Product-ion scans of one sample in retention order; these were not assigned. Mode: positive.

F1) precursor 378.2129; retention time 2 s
(95.1293, 18%), (97.0369, 33%), (99.0323, 68%), (101.1148, 21%), (111.1049, 22%), (113.1062, 35%), (115.0715, 44%), (123.0871, 26%), (125.0934, 11%), (137.1300, 9%), (141.1074, 34%), (142.1776, 11%), (155.1704, 10%), (157.0104, 49%), (159.1448, 12%), (248.1538, 28%), (315.2565, 17%), (318.2581, 11%), (343.0453, 37%), (359.7037, 13%), (360.3383, 75%), (361.1817, 100%)

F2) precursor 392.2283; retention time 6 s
(95.0970, 7%), (97.0235, 16%), (99.0612, 27%), (101.0892, 8%), (111.0711, 10%), (113.1112, 27%), (123.0595, 15%), (127.0769, 13%), (149.0731, 14%), (157.0495, 28%), (168.9606, 10%), (171.1527, 9%), (227.1887, 8%), (262.1466, 7%), (280.1358, 7%), (329.1303, 11%), (332.2886, 7%), (341.1934, 13%), (356.6815, 17%), (357.3053, 33%), (374.4036, 60%), (375.2032, 100%)

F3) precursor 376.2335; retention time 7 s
(99.0309, 40%), (101.0769, 4%), (109.0879, 5%), (111.1370, 5%), (112.9761, 7%), (115.0540, 5%), (123.1138, 8%), (125.0617, 5%), (140.9939, 6%), (157.0097, 46%), (169.0639, 8%), (171.1075, 6%), (215.0180, 4%), (241.1714, 4%), (299.0757, 8%), (301.1385, 4%), (316.0829, 5%), (317.0701, 5%), (341.0565, 47%), (358.2447, 27%), (359.1546, 100%), (376.2331, 19%)

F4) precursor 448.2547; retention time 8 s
(97.1250, 12%), (99.0127, 12%), (101.0426, 9%), (109.1009, 12%), (113.0406, 9%), (115.0359, 15%), (123.0328, 11%), (125.1142, 7%), (137.1311, 6%), (141.1059, 8%), (156.9946, 16%), (169.0888, 23%), (187.1255, 7%), (204.1496, 7%), (318.2018, 27%), (371.1668, 15%), (381.2198, 6%), (385.2871, 6%), (412.4951, 5%), (413.2600, 24%), (430.3494, 22%), (431.2010, 100%)

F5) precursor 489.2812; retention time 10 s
(123.0925, 6%), (255.1704, 11%), (269.1030, 6%), (285.0338, 9%), (357.2542, 10%), (359.2521, 13%), (369.1996, 7%), (385.2206, 9%), (391.0866, 9%), (401.2385, 16%), (413.2650, 8%), (429.1095, 14%), (431.2786, 13%), (445.3438, 9%), (453.3121, 15%), (454.3340, 16%), (470.3047, 6%), (471.2797, 55%), (472.2337, 56%), (477.9868, 9%), (480.7994, 80%), (489.2754, 100%)

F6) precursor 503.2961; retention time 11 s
(177.0755, 9%), (195.1438, 10%), (264.3314, 25%), (286.2105, 9%), (297.1107, 10%), (299.2061, 9%), (313.2596, 9%), (371.3216, 13%), (373.1918, 25%), (383.2360, 16%), (399.2240, 11%), (405.0280, 27%), (415.2735, 28%), (443.1450, 23%), (445.2715, 13%), (457.2954, 11%), (459.3239, 8%), (467.2833, 11%), (468.3559, 24%), (484.5195, 15%), (485.3272, 88%), (486.2957, 100%)

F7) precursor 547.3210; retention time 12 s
(239.1061, 7%), (285.3347, 7%), (303.2641, 9%), (343.2713, 10%), (345.1038, 10%), (357.2973, 9%), (401.3324, 8%), (417.2606, 38%), (427.3040, 10%), (449.1388, 11%), (459.4080, 19%), (485.4806, 7%), (487.3184, 24%), (489.3216, 21%), (503.0792, 11%), (511.4011, 9%), (512.3071, 25%), (528.7728, 19%), (529.4930, 71%), (530.3600, 54%), (538.8585, 10%), (547.3289, 100%)

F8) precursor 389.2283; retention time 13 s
(149.0112, 4%), (255.2233, 4%), (269.2356, 4%), (275.2903, 3%), (277.2248, 3%), (285.2496, 4%), (289.1978, 4%), (291.1587, 8%), (301.1079, 6%), (311.3783, 3%), (326.2459, 5%), (329.2772, 11%), (331.2892, 11%), (343.3194, 13%), (344.3583, 4%), (345.2564, 6%), (347.2565, 4%), (353.2315, 7%), (354.3165, 10%), (361.3775, 4%), (371.2380, 76%), (372.2331, 100%)

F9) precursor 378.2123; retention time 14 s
(97.0896, 37%), (99.1244, 88%), (101.0723, 41%), (109.0529, 13%), (111.0570, 17%), (113.0333, 27%), (115.1294, 47%), (125.1350, 11%), (141.1200, 37%), (142.1148, 11%), (155.1032, 11%), (157.0501, 42%), (171.1504, 10%), (231.1347, 11%), (248.1218, 38%), (318.2560, 15%), (327.1953, 9%), (334.2634, 8%), (335.3693, 8%), (343.2746, 30%), (360.2168, 97%), (361.2671, 100%)

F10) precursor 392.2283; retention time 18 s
(97.1064, 15%), (99.0305, 19%), (100.9664, 10%), (111.1269, 9%), (113.0406, 23%), (115.0600, 12%), (123.0576, 13%), (139.1048, 7%), (141.0879, 7%), (148.9639, 9%), (152.9941, 9%), (157.0397, 29%), (169.0350, 10%), (171.1160, 9%), (329.1593, 9%), (332.2542, 10%), (334.2024, 7%), (341.2525, 10%), (356.3159, 9%), (357.1651, 31%), (374.1745, 51%), (375.1328, 100%)

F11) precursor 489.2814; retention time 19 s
(181.1356, 7%), (269.1572, 7%), (283.0270, 11%), (285.2113, 6%), (357.0536, 8%), (359.2558, 11%), (389.3006, 10%), (391.0814, 11%), (398.8910, 6%), (401.2173, 7%), (412.2739, 8%), (413.2163, 9%), (429.2172, 19%), (431.2020, 11%), (445.3438, 10%), (453.1791, 13%), (454.2300, 11%), (471.3680, 64%), (472.3297, 45%), (477.6993, 7%), (480.7625, 79%), (489.2803, 100%)

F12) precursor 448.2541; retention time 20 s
(97.0952, 14%), (99.0447, 13%), (109.1199, 13%), (111.0562, 8%), (113.0135, 12%), (115.0486, 15%), (123.1570, 14%), (141.1199, 11%), (156.9986, 15%), (169.0577, 25%), (171.0054, 7%), (187.0558, 7%), (204.1284, 8%), (229.0622, 9%), (243.1513, 7%), (318.2363, 30%), (371.2152, 12%), (385.1180, 7%), (395.2128, 7%), (413.1880, 38%), (430.0768, 28%), (431.1820, 100%)

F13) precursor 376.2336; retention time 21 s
(99.0100, 37%), (111.0253, 6%), (113.0181, 10%), (115.0393, 5%), (123.1221, 5%), (125.1208, 4%), (127.0736, 4%), (141.0704, 5%), (155.1137, 4%), (157.0328, 41%), (169.0690, 7%), (171.1507, 5%), (183.1391, 3%), (299.1069, 10%), (301.0676, 5%), (313.0795, 4%), (316.2097, 4%), (325.1911, 3%), (340.1258, 5%), (341.1563, 41%), (358.2992, 19%), (359.1526, 100%)

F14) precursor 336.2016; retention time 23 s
(97.1154, 11%), (109.0065, 8%), (113.1257, 11%), (115.1323, 10%), (123.0987, 12%), (131.1619, 6%), (157.1155, 7%), (166.1118, 8%), (201.1604, 6%), (206.2243, 6%), (221.9742, 13%), (269.0035, 6%), (276.2461, 11%), (278.2322, 10%), (285.2490, 8%), (290.2547, 11%), (294.3171, 9%), (300.2373, 10%), (301.2527, 20%), (308.2910, 10%), (318.2391, 100%), (319.1219, 53%)

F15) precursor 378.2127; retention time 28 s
(85.1106, 9%), (95.1124, 14%), (97.0794, 38%), (99.0462, 88%), (101.0505, 25%), (111.1129, 21%), (113.0573, 46%), (115.0737, 43%), (123.0899, 24%), (125.0910, 10%), (131.1471, 11%), (139.1277, 10%), (157.0681, 60%), (159.0890, 13%), (171.2092, 11%), (179.1672, 9%), (248.2264, 30%), (318.1762, 13%), (342.2377, 10%), (343.1529, 24%), (360.2531, 87%), (361.1641, 100%)

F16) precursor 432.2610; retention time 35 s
(123.1207, 6%), (127.1639, 3%), (139.1783, 5%), (157.1136, 3%), (211.2341, 4%), (289.0833, 5%), (303.1982, 5%), (313.2472, 4%), (319.1402, 7%), (321.0379, 5%), (323.0077, 4%), (333.2306, 5%), (335.1133, 5%), (345.2644, 14%), (373.1444, 16%), (375.2862, 6%), (387.2576, 9%), (389.2875, 8%), (397.3121, 9%), (398.2316, 16%), (415.2600, 68%), (416.2341, 100%)

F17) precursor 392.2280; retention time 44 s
(99.0604, 24%), (111.1293, 10%), (113.1182, 26%), (114.9589, 13%), (123.1402, 6%), (131.1342, 6%), (149.0641, 9%), (153.0525, 7%), (157.1112, 29%), (167.2036, 7%), (169.1464, 7%), (171.1715, 10%), (262.1267, 8%), (280.1669, 8%), (314.9875, 8%), (329.2026, 16%), (332.3848, 12%), (341.3893, 6%), (346.3082, 8%), (357.2582, 38%), (374.2999, 65%), (375.2008, 100%)

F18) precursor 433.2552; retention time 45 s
(99.0784, 4%), (113.0867, 6%), (303.2802, 6%), (313.1527, 6%), (321.0203, 5%), (323.0819, 4%), (329.1904, 4%), (335.0797, 5%), (345.2356, 8%), (359.2549, 4%), (371.3792, 5%), (373.1511, 12%), (375.2173, 5%), (382.2406, 4%), (387.3311, 6%), (389.2782, 7%), (397.2727, 7%), (398.2167, 10%), (405.0873, 4%), (415.2643, 65%), (416.2263, 100%), (433.2544, 73%)

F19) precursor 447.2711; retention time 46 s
(97.0136, 11%), (98.9989, 12%), (101.0779, 8%), (109.0907, 10%), (111.0242, 9%), (112.9899, 7%), (115.0140, 16%), (123.0852, 12%), (125.1399, 6%), (137.0259, 7%), (141.0955, 12%), (157.0237, 16%), (169.0524, 28%), (187.0591, 6%), (204.1544, 9%), (318.1210, 28%), (371.1845, 17%), (385.1362, 6%), (388.2036, 6%), (413.0650, 33%), (430.3925, 30%), (431.1467, 100%)

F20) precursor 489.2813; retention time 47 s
(255.2507, 9%), (269.2262, 8%), (271.1596, 8%), (283.2269, 11%), (357.2054, 7%), (359.2530, 31%), (369.2530, 8%), (389.2064, 7%), (391.1996, 12%), (401.2016, 19%), (412.3653, 10%), (415.2689, 9%), (429.0928, 18%), (431.0977, 17%), (443.3887, 10%), (445.4070, 14%), (453.3753, 15%), (454.2138, 36%), (471.1750, 94%), (472.1874, 96%), (477.7964, 9%), (480.8156, 100%)

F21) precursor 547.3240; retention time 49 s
(197.1362, 10%), (269.1404, 11%), (285.1289, 12%), (302.9984, 12%), (345.1844, 10%), (359.2028, 15%), (361.2974, 10%), (374.0635, 14%), (414.9587, 13%), (417.2181, 58%), (449.0917, 28%), (459.2108, 21%), (473.3600, 9%), (485.2492, 12%), (487.1101, 27%), (489.2561, 22%), (503.2259, 14%), (511.1570, 16%), (512.3360, 36%), (528.6294, 47%), (529.3557, 100%), (530.2191, 83%)

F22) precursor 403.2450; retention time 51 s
(211.1581, 5%), (255.2366, 9%), (271.1871, 14%), (283.2562, 35%), (284.2774, 14%), (289.2579, 6%), (301.0969, 7%), (305.0918, 12%), (315.1476, 9%), (326.4005, 9%), (329.1311, 17%), (343.1912, 19%), (345.2823, 10%), (357.3138, 11%), (358.3723, 6%), (359.2196, 10%), (361.3360, 7%), (367.1400, 16%), (368.1274, 14%), (385.3093, 100%), (386.2141, 66%), (387.1133, 6%)

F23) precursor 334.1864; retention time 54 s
(99.0387, 15%), (101.1021, 25%), (109.1002, 9%), (111.0915, 13%), (113.0954, 19%), (115.0844, 21%), (123.1159, 13%), (141.0841, 12%), (149.0848, 13%), (155.0526, 9%), (156.9628, 25%), (167.1206, 10%), (169.0515, 22%), (171.1667, 16%), (186.9613, 7%), (215.1043, 16%), (267.2176, 7%), (271.1848, 7%), (274.2269, 11%), (299.1522, 20%), (316.1524, 38%), (317.1377, 100%)

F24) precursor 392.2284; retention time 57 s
(97.1269, 11%), (99.0087, 22%), (101.0795, 7%), (110.9841, 10%), (113.0111, 22%), (115.0792, 9%), (123.1158, 10%), (125.0962, 6%), (127.0824, 7%), (141.0280, 5%), (149.0258, 8%), (157.0440, 21%), (169.0735, 6%), (171.0985, 5%), (315.1129, 6%), (329.0980, 10%), (341.1381, 7%), (347.3301, 6%), (356.3777, 7%), (357.1521, 38%), (374.1681, 61%), (375.1179, 100%)

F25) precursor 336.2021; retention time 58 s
(97.0967, 7%), (99.0706, 6%), (101.1117, 12%), (115.1355, 12%), (123.1540, 12%), (125.1664, 5%), (131.0762, 7%), (157.0823, 7%), (173.1092, 6%), (218.0580, 5%), (222.1963, 14%), (269.2763, 6%), (276.2756, 14%), (278.3019, 13%), (290.1019, 8%), (291.1477, 7%), (292.2666, 7%), (294.1644, 7%), (300.2635, 12%), (301.1845, 13%), (318.2253, 100%), (319.1451, 60%)

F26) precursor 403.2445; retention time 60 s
(123.1370, 6%), (195.0190, 6%), (197.0602, 14%), (255.1230, 15%), (259.2038, 6%), (271.1235, 15%), (283.2482, 45%), (285.0491, 7%), (305.1409, 6%), (315.1948, 8%), (326.2073, 12%), (329.1656, 21%), (343.0948, 26%), (345.1423, 10%), (357.3271, 13%), (358.3720, 7%), (359.2206, 17%), (367.1266, 20%), (368.1821, 19%), (384.4043, 13%), (385.2659, 96%), (386.1880, 100%)

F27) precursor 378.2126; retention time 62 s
(97.0838, 38%), (99.0503, 61%), (101.1385, 23%), (109.1025, 8%), (111.0926, 29%), (113.1076, 36%), (115.0624, 54%), (123.1221, 23%), (141.1369, 15%), (142.1420, 15%), (155.0972, 14%), (157.0666, 49%), (159.1353, 12%), (231.1722, 11%), (248.1608, 28%), (318.2498, 10%), (319.3695, 9%), (334.3054, 9%), (343.2310, 30%), (360.2707, 76%), (361.1760, 100%), (363.1085, 8%)

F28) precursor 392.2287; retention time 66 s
(99.0999, 17%), (109.1461, 7%), (111.1014, 9%), (113.1205, 20%), (115.0644, 9%), (123.0933, 7%), (125.0737, 9%), (127.0649, 8%), (141.1444, 5%), (149.0135, 8%), (157.0545, 25%), (169.0770, 8%), (171.1806, 6%), (262.2147, 7%), (329.2241, 8%), (332.3109, 9%), (341.2220, 11%), (346.2879, 5%), (357.1880, 30%), (373.3763, 5%), (374.3696, 48%), (375.1783, 100%)

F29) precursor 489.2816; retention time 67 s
(270.2164, 6%), (283.1618, 6%), (287.1857, 6%), (299.2211, 7%), (341.1802, 6%), (345.2094, 7%), (357.1472, 6%), (359.2021, 19%), (391.0909, 12%), (401.1327, 15%), (413.1927, 6%), (429.3512, 9%), (430.2538, 6%), (431.2682, 9%), (443.3094, 8%), (453.1667, 6%), (454.2067, 12%), (470.7052, 12%), (471.3197, 53%), (472.2952, 61%), (478.1635, 8%), (480.7676, 100%)

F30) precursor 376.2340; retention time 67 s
(97.0849, 8%), (99.0277, 34%), (101.1286, 4%), (109.0478, 4%), (111.0573, 4%), (113.0707, 7%), (115.0881, 7%), (123.1620, 6%), (127.1623, 4%), (141.1849, 5%), (157.0397, 47%), (169.1162, 7%), (171.1288, 4%), (215.1198, 4%), (271.2855, 4%), (299.2089, 10%), (313.2267, 4%), (316.2755, 5%), (331.3614, 5%), (341.1503, 43%), (358.3126, 15%), (359.2033, 100%)

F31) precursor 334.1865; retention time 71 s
(101.0660, 19%), (111.1297, 12%), (113.0945, 11%), (115.0314, 28%), (123.1203, 12%), (131.1212, 8%), (141.1685, 14%), (149.0825, 9%), (153.1049, 6%), (157.0435, 16%), (167.1123, 9%), (169.1559, 23%), (171.2038, 17%), (215.1836, 9%), (243.1543, 7%), (257.1637, 11%), (271.2932, 8%), (274.2802, 11%), (298.2905, 7%), (299.0582, 19%), (316.2380, 47%), (317.1693, 100%)

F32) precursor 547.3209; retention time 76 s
(269.2157, 8%), (303.1835, 10%), (361.2651, 9%), (373.1645, 10%), (405.2693, 11%), (417.2419, 43%), (427.3508, 12%), (443.1115, 9%), (449.0366, 17%), (459.2537, 20%), (473.2950, 12%), (487.0899, 27%), (489.3260, 20%), (501.5036, 8%), (503.2051, 16%), (510.9301, 8%), (512.2989, 44%), (528.7078, 21%), (529.4104, 100%), (530.2715, 67%), (536.4327, 15%), (538.8231, 8%)

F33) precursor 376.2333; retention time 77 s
(95.1340, 3%), (97.0494, 9%), (99.0429, 31%), (101.1096, 5%), (111.1430, 5%), (113.1056, 6%), (115.0422, 6%), (123.0679, 8%), (141.1368, 5%), (157.0316, 46%), (169.0299, 5%), (171.1939, 3%), (215.0654, 3%), (271.0938, 3%), (299.1011, 8%), (301.1151, 3%), (313.2427, 4%), (316.3240, 3%), (340.3210, 4%), (341.1693, 35%), (358.1212, 20%), (359.1275, 100%)

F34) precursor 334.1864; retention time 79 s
(99.0753, 17%), (101.0879, 28%), (111.1111, 14%), (113.1077, 20%), (115.1103, 27%), (123.0591, 8%), (131.1506, 7%), (141.1396, 8%), (149.1143, 15%), (155.1874, 7%), (157.1428, 25%), (167.1090, 14%), (169.0831, 25%), (171.1518, 31%), (215.2000, 10%), (243.0645, 7%), (257.1458, 6%), (271.2037, 11%), (274.1244, 15%), (299.2076, 19%), (316.2530, 41%), (317.2123, 100%)

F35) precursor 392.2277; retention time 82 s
(95.1253, 6%), (99.0930, 24%), (101.0496, 11%), (109.0596, 7%), (111.0786, 10%), (113.0420, 23%), (115.0545, 7%), (123.0205, 10%), (127.1204, 7%), (139.0908, 6%), (141.0624, 7%), (149.0011, 11%), (157.0869, 27%), (169.1254, 9%), (262.2591, 9%), (329.2139, 9%), (332.2814, 12%), (341.1971, 13%), (357.0663, 44%), (373.4190, 13%), (374.2054, 51%), (375.1339, 100%)

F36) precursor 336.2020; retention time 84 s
(97.1111, 8%), (99.0983, 7%), (115.1037, 10%), (123.1382, 8%), (173.1069, 4%), (181.1546, 5%), (206.1996, 6%), (222.0790, 11%), (242.2694, 4%), (248.2679, 14%), (262.2878, 5%), (269.1387, 4%), (274.2961, 4%), (276.2559, 8%), (278.2316, 9%), (279.2720, 4%), (285.2112, 5%), (289.7925, 6%), (292.1224, 9%), (301.2433, 11%), (318.2188, 100%), (319.2403, 47%)

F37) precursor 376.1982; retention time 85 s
(95.1259, 3%), (97.0795, 9%), (99.0534, 37%), (101.0828, 6%), (109.1363, 5%), (111.0881, 5%), (113.0624, 7%), (115.0648, 5%), (123.1235, 7%), (125.0142, 4%), (141.1579, 6%), (155.1432, 4%), (157.0855, 47%), (169.1833, 6%), (171.1469, 5%), (299.2360, 7%), (301.2293, 4%), (313.2616, 4%), (316.2740, 4%), (341.1334, 41%), (358.3264, 16%), (359.1903, 100%)

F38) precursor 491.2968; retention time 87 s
(111.0868, 12%), (113.0221, 14%), (115.0861, 11%), (123.0180, 19%), (125.0662, 11%), (141.0933, 10%), (157.1193, 17%), (171.1087, 9%), (227.1485, 9%), (243.1567, 11%), (248.0253, 9%), (345.2157, 8%), (362.2061, 38%), (415.3567, 15%), (432.1506, 28%), (434.3322, 10%), (439.2489, 8%), (457.0890, 52%), (473.3071, 8%), (474.3686, 100%), (475.2661, 98%), (484.0621, 11%)

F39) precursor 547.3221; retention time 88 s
(253.1020, 10%), (289.1215, 10%), (341.1332, 12%), (343.3624, 12%), (356.9280, 10%), (361.0589, 12%), (415.2903, 9%), (417.3138, 34%), (427.1715, 10%), (445.1762, 12%), (449.0260, 23%), (459.2638, 20%), (471.3667, 10%), (487.1072, 38%), (489.3223, 16%), (503.1780, 19%), (511.6037, 13%), (512.3414, 21%), (528.6103, 32%), (529.4102, 100%), (530.2792, 61%), (538.6546, 21%)

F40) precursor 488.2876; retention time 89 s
(123.0581, 7%), (241.1268, 5%), (254.9675, 6%), (283.1608, 7%), (301.1527, 6%), (359.1489, 12%), (389.3103, 5%), (391.1498, 7%), (401.2501, 9%), (412.2688, 8%), (415.4051, 6%), (417.0674, 5%), (429.3047, 19%), (431.3180, 10%), (443.2798, 7%), (445.3443, 8%), (453.2318, 10%), (454.2704, 18%), (471.3704, 90%), (472.3123, 49%), (478.1754, 8%), (480.9044, 100%)

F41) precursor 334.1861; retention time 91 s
(97.1044, 31%), (99.1318, 23%), (101.0850, 35%), (109.0389, 22%), (111.1333, 14%), (113.1393, 31%), (115.1573, 21%), (123.0869, 10%), (141.0591, 9%), (149.0415, 22%), (153.0958, 10%), (157.1036, 20%), (159.0000, 11%), (167.0856, 26%), (169.1043, 33%), (171.1029, 39%), (215.0973, 13%), (267.2520, 8%), (298.2297, 9%), (299.2090, 23%), (316.1156, 63%), (317.1997, 100%)

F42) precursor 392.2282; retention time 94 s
(97.1170, 13%), (99.0392, 26%), (101.1276, 9%), (111.0013, 12%), (112.9981, 23%), (115.0834, 12%), (123.1591, 8%), (131.0737, 7%), (149.0842, 11%), (157.0267, 29%), (169.1544, 7%), (171.2142, 10%), (262.1999, 7%), (280.1662, 12%), (315.0330, 8%), (329.2549, 9%), (332.1974, 9%), (346.0946, 7%), (355.9687, 9%), (357.1165, 36%), (374.1699, 55%), (375.1647, 100%)

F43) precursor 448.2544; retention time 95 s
(97.0620, 10%), (99.0105, 12%), (109.0515, 9%), (111.0536, 6%), (113.0559, 12%), (115.0310, 12%), (123.0476, 9%), (125.0650, 7%), (141.1037, 7%), (157.0858, 14%), (169.0232, 28%), (171.0676, 7%), (187.0869, 8%), (204.1287, 10%), (301.1515, 6%), (318.1531, 28%), (371.0183, 12%), (373.1374, 6%), (381.1394, 6%), (413.2001, 32%), (430.4162, 34%), (431.2171, 100%)

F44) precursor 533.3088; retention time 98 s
(271.2139, 7%), (343.2998, 7%), (387.2521, 6%), (403.2201, 25%), (413.2370, 9%), (419.1972, 12%), (435.1171, 9%), (445.1795, 9%), (456.3134, 8%), (457.2478, 7%), (473.2117, 25%), (475.2845, 19%), (487.2160, 6%), (497.3471, 9%), (498.3611, 27%), (514.7241, 13%), (515.3521, 60%), (516.3495, 63%), (521.8062, 12%), (524.7753, 100%), (525.3843, 13%), (527.5031, 6%)

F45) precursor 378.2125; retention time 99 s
(85.0685, 16%), (93.1147, 9%), (97.0634, 54%), (99.0672, 68%), (101.0609, 28%), (109.0676, 16%), (111.0968, 35%), (113.0802, 31%), (115.0420, 70%), (123.0543, 25%), (131.0551, 10%), (137.1128, 24%), (141.1361, 32%), (157.0714, 66%), (159.1471, 15%), (171.1905, 19%), (248.1258, 32%), (318.1836, 14%), (335.6927, 9%), (343.0949, 52%), (360.2542, 91%), (361.1494, 100%)

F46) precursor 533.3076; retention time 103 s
(255.1160, 11%), (329.2354, 11%), (343.2694, 17%), (349.2025, 9%), (363.2182, 12%), (403.2137, 22%), (435.2207, 14%), (445.2937, 15%), (457.3279, 14%), (459.3690, 9%), (461.1923, 11%), (471.3937, 9%), (473.2115, 38%), (475.1824, 20%), (487.3825, 11%), (489.3533, 12%), (498.2407, 24%), (515.3352, 86%), (516.3273, 62%), (521.7338, 18%), (524.8052, 100%), (525.4637, 17%)

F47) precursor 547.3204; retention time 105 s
(229.1873, 8%), (255.2286, 7%), (355.3369, 7%), (361.2715, 9%), (387.2561, 7%), (417.2748, 43%), (433.1599, 10%), (447.2961, 8%), (449.1524, 13%), (459.2596, 14%), (470.0701, 9%), (471.2333, 7%), (473.2823, 9%), (487.1660, 24%), (489.2968, 15%), (501.4597, 12%), (503.4294, 15%), (511.3138, 16%), (512.3268, 34%), (529.1965, 100%), (530.3260, 57%), (538.2972, 9%)

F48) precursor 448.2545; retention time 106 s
(99.0501, 11%), (101.1191, 8%), (109.1114, 9%), (111.0566, 6%), (113.0702, 15%), (115.0599, 13%), (123.1303, 9%), (125.1113, 5%), (127.0516, 6%), (141.1426, 11%), (157.0379, 14%), (169.0596, 26%), (187.1798, 8%), (204.1024, 6%), (318.1585, 34%), (371.2657, 13%), (381.3080, 9%), (385.1584, 9%), (388.1011, 9%), (413.1553, 37%), (430.4444, 37%), (431.2245, 100%)

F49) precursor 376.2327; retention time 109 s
(97.0301, 11%), (99.0337, 30%), (101.1024, 4%), (109.0569, 4%), (111.0631, 6%), (113.0420, 8%), (115.0733, 6%), (123.1373, 7%), (125.0028, 4%), (141.0732, 5%), (157.0268, 40%), (169.0583, 8%), (171.1342, 4%), (215.1644, 3%), (246.1434, 3%), (299.1601, 6%), (301.1683, 5%), (316.1800, 4%), (340.3064, 3%), (341.1681, 37%), (358.3212, 20%), (359.1325, 100%)

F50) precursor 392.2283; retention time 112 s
(97.0634, 21%), (98.9425, 35%), (101.1280, 10%), (111.1053, 10%), (113.0036, 24%), (115.0917, 17%), (125.0494, 14%), (127.0563, 15%), (141.0546, 11%), (149.0818, 9%), (157.0704, 28%), (171.0550, 12%), (262.1978, 9%), (279.1963, 9%), (280.1571, 11%), (329.1638, 13%), (332.2250, 11%), (341.2462, 11%), (356.3190, 10%), (357.1635, 49%), (374.2990, 65%), (375.1660, 100%)

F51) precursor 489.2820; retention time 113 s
(255.0428, 7%), (269.2060, 5%), (283.1844, 6%), (285.1441, 7%), (299.1038, 7%), (357.2469, 7%), (359.1939, 13%), (385.1721, 6%), (401.2804, 15%), (412.2775, 7%), (413.2631, 6%), (414.6976, 6%), (426.4782, 6%), (427.3346, 6%), (429.2661, 22%), (443.3430, 6%), (445.3063, 6%), (453.2400, 7%), (454.2802, 15%), (471.1663, 84%), (472.2349, 64%), (480.8245, 100%)

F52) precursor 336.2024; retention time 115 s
(101.1107, 4%), (115.1404, 7%), (123.1085, 14%), (124.0952, 7%), (131.1227, 9%), (137.0986, 7%), (139.1567, 6%), (141.1159, 4%), (157.0658, 7%), (169.1322, 9%), (248.2383, 9%), (262.2976, 6%), (276.2032, 11%), (278.1950, 14%), (291.1782, 5%), (292.2941, 7%), (294.2184, 8%), (300.2758, 14%), (301.2116, 16%), (308.2954, 6%), (318.1951, 100%), (319.2063, 46%)

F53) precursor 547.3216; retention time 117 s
(229.1514, 13%), (255.1642, 12%), (305.0888, 14%), (341.2474, 12%), (357.0995, 12%), (359.2098, 16%), (387.2539, 10%), (417.2381, 61%), (449.1353, 20%), (459.1142, 29%), (470.3920, 15%), (473.2333, 13%), (487.2851, 37%), (489.3675, 39%), (501.5270, 15%), (503.3192, 21%), (511.3157, 20%), (512.3696, 44%), (515.4365, 11%), (528.7244, 39%), (529.4288, 99%), (530.3158, 100%)

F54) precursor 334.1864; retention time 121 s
(99.1220, 29%), (101.1346, 26%), (111.1349, 18%), (113.0509, 23%), (115.1288, 29%), (123.1384, 21%), (125.1153, 12%), (127.1475, 12%), (131.0615, 11%), (139.0915, 11%), (141.0043, 27%), (149.0930, 22%), (157.0855, 26%), (167.1493, 21%), (169.0997, 38%), (171.0593, 40%), (187.0412, 12%), (274.2374, 15%), (298.0675, 10%), (299.1700, 24%), (316.2587, 53%), (317.1167, 100%)

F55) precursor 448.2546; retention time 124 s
(97.0571, 16%), (99.0870, 14%), (101.1073, 7%), (109.0801, 9%), (112.9895, 15%), (115.0526, 19%), (123.1313, 12%), (141.0686, 12%), (155.0373, 7%), (157.0143, 17%), (169.0785, 30%), (187.0780, 9%), (204.1926, 10%), (301.2458, 7%), (318.1975, 30%), (371.1855, 16%), (385.2573, 9%), (388.1850, 6%), (397.3020, 6%), (413.2216, 39%), (430.3990, 36%), (431.2259, 100%)

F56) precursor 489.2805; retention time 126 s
(283.2279, 7%), (297.1566, 5%), (329.3024, 8%), (331.2617, 5%), (335.1882, 5%), (357.2318, 6%), (359.3212, 15%), (375.2094, 7%), (391.1706, 11%), (401.2408, 19%), (412.3296, 7%), (415.3432, 6%), (429.2040, 16%), (431.3037, 16%), (443.3164, 8%), (445.2692, 9%), (453.2701, 15%), (454.2906, 18%), (470.6832, 11%), (471.3267, 66%), (472.2473, 76%), (480.8246, 100%)

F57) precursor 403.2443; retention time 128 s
(197.2079, 7%), (253.1484, 7%), (255.1042, 7%), (271.0880, 15%), (283.2547, 32%), (289.1205, 6%), (299.1814, 6%), (304.9798, 9%), (326.3275, 9%), (327.2582, 5%), (329.1339, 40%), (343.1555, 19%), (345.2087, 15%), (347.1480, 5%), (357.2800, 10%), (359.2367, 11%), (367.1413, 8%), (368.1405, 13%), (371.2147, 6%), (385.1836, 100%), (386.1989, 81%), (394.3242, 7%)

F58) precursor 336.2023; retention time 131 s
(99.1245, 11%), (101.1339, 8%), (111.0694, 8%), (113.1381, 6%), (115.1196, 10%), (123.1248, 5%), (131.0641, 6%), (141.1601, 5%), (153.1752, 4%), (164.0748, 5%), (248.2474, 4%), (262.1270, 6%), (264.0339, 5%), (276.1851, 11%), (278.2684, 11%), (285.2895, 6%), (290.2034, 7%), (294.2984, 5%), (300.2608, 7%), (301.2100, 20%), (318.2296, 100%), (319.1954, 49%)

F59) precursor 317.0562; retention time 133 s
(126.9518, 3%), (161.1654, 4%), (171.1680, 4%), (185.0692, 3%), (197.0992, 3%), (219.1885, 3%), (239.2538, 4%), (243.2399, 4%), (253.2466, 4%), (255.2209, 3%), (257.1370, 16%), (257.9970, 4%), (259.1421, 5%), (271.1506, 73%), (272.1795, 3%), (273.1543, 5%), (275.1784, 4%), (281.2050, 19%), (282.2422, 6%), (289.1963, 26%), (299.0167, 100%), (300.0747, 39%)

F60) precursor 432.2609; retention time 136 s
(113.0352, 5%), (169.2003, 5%), (313.1264, 4%), (320.8911, 6%), (322.8723, 3%), (329.1609, 5%), (335.2087, 5%), (343.2902, 4%), (345.1887, 4%), (356.2033, 4%), (373.2424, 4%), (375.1952, 5%), (387.2794, 8%), (388.3075, 4%), (389.2858, 6%), (397.1763, 8%), (398.1906, 10%), (401.1632, 5%), (414.3578, 7%), (415.2717, 69%), (416.2080, 100%), (424.4200, 5%)

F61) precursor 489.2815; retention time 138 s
(255.1866, 2%), (269.1208, 2%), (283.1177, 2%), (343.1944, 2%), (359.2057, 3%), (368.1273, 2%), (371.3008, 2%), (401.2324, 4%), (426.1198, 2%), (427.2825, 2%), (429.1520, 3%), (431.2141, 4%), (443.1787, 4%), (444.5429, 3%), (445.3473, 2%), (453.2735, 4%), (454.2582, 4%), (457.2979, 4%), (471.1777, 32%), (472.2509, 27%), (480.7726, 100%), (483.3708, 3%)

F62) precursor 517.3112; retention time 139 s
(123.0554, 6%), (253.1306, 6%), (255.0904, 8%), (311.2647, 7%), (313.2678, 6%), (323.3086, 6%), (327.1838, 7%), (387.2278, 14%), (419.0646, 5%), (429.2910, 11%), (441.2359, 5%), (443.1126, 6%), (457.1875, 8%), (458.9835, 24%), (471.2650, 8%), (473.2778, 10%), (481.1146, 6%), (482.2625, 15%), (485.1077, 9%), (499.5424, 100%), (500.2880, 51%), (508.7557, 82%)

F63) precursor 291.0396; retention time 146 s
(123.1427, 1%), (127.0251, 5%), (163.1210, 1%), (165.0553, 11%), (169.1015, 1%), (195.1074, 2%), (213.0337, 74%), (227.2417, 2%), (228.2401, 1%), (231.2346, 1%), (233.2301, 2%), (245.1621, 2%), (249.1531, 2%), (255.2198, 1%), (259.0198, 100%), (263.2162, 1%), (273.1370, 22%), (274.1093, 9%)

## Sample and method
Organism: Homo sapiens
MS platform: LTQ Velos ETD
Clinical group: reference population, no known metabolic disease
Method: LC-MS/MS lipidomics positive mode
Material: blood plasma
Project: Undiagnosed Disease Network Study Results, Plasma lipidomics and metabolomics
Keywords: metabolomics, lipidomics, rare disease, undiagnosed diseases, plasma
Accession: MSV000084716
